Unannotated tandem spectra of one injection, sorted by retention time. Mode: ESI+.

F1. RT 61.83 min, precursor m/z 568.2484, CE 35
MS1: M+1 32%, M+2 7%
strong (>30%): 421.2850 550.2825
medium (5-30%): 181.0613 235.0757 274.1016 275.1357 277.1728 318.2687 403.2700 404.3595 406.3217 422.2538 439.1404 475.3493 493.3011 551.3985
weak (<5%): 532.3049

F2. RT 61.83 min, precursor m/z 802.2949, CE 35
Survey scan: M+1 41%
strong (>30%): 655.3807 673.3388
medium (5-30%): 580.3345 656.3779 674.3091 727.3027 784.4226

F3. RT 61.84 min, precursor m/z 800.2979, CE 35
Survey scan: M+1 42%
strong (>30%): 653.3442 671.3145
medium (5-30%): 578.3127 596.3580 725.3232 782.5080

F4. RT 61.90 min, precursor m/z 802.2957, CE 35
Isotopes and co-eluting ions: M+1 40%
strong (>30%): 655.3184 673.2775
medium (5-30%): 580.3109 727.3348 784.4365
weak (<5%): 598.3154

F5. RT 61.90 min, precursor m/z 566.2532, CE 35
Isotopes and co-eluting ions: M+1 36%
strong (>30%): 419.3489 548.3053
medium (5-30%): 179.1009 233.1310 273.1752 274.1385 275.2621 316.2242 401.2910 404.1971 437.3544 473.3712 491.3743
weak (<5%): 215.1592 241.0078 520.3928

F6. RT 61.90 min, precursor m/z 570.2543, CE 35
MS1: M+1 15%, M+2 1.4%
strong (>30%): 551.3312 552.3157
medium (5-30%): 180.9903 235.0273 274.0839 275.1938 276.2278 277.1650 278.2245 319.3192 320.3410 403.3551 404.3134 405.3045 406.4224 407.3163 408.2926 421.1450 422.2681 423.3510 476.2247 477.3622

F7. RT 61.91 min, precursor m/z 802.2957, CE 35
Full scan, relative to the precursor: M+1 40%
strong (>30%): 655.3880 673.3734
medium (5-30%): 580.2896 656.3802 674.4124 727.3251 784.4246
weak (<5%): 598.2633

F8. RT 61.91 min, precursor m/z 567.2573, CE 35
strong (>30%): 419.2623 548.3483
medium (5-30%): 179.1068 241.2754 273.1319 274.1531 275.1940 316.3182 401.2437 402.1870 404.2586 420.4245 473.3256 549.4333
weak (<5%): 386.3918 437.3938 474.3124 491.2899

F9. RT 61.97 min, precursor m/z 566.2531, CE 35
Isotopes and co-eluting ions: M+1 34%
strong (>30%): 419.2227 548.2933
medium (5-30%): 178.9866 215.0229 233.0916 273.1764 274.2100 275.2181 316.2874 401.2407 404.3231 437.2610 473.3665
weak (<5%): 241.2743 386.3036 491.2848 520.5298

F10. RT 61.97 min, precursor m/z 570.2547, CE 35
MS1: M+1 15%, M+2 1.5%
strong (>30%): 551.2947 552.3959
medium (5-30%): 181.0692 235.0723 275.2110 276.1767 277.2306 278.2220 319.2604 403.3542 404.3152 405.3161 406.2693 407.3005 421.2915 422.2845 423.3982 476.3478 477.3036
weak (<5%): 163.8774 182.0685 408.3612

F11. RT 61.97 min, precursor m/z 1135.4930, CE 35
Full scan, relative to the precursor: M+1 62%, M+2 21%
strong (>30%): 1006.5746 1007.4380 1117.4457
medium (5-30%): 797.2704 913.0269 1053.5261

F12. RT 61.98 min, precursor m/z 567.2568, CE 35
strong (>30%): 548.2873
medium (5-30%): 178.9802 233.1119 273.0894 274.1772 275.1909 316.2663 401.2341 402.2410 404.3566 419.3069 420.2461 473.3890 549.4244
weak (<5%): 405.3928 474.4822

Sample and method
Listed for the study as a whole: Petroselinum crispum, blank sample
Instrument: LTQ-FT (Thermo Fisher Scientific)
Sample: cultivar: Paramount; treatment: cultivation shelf grown, 34S labeled; organism: Petroselinum crispum; tissue: root
Title: LC-MS analysis of parsley
Repository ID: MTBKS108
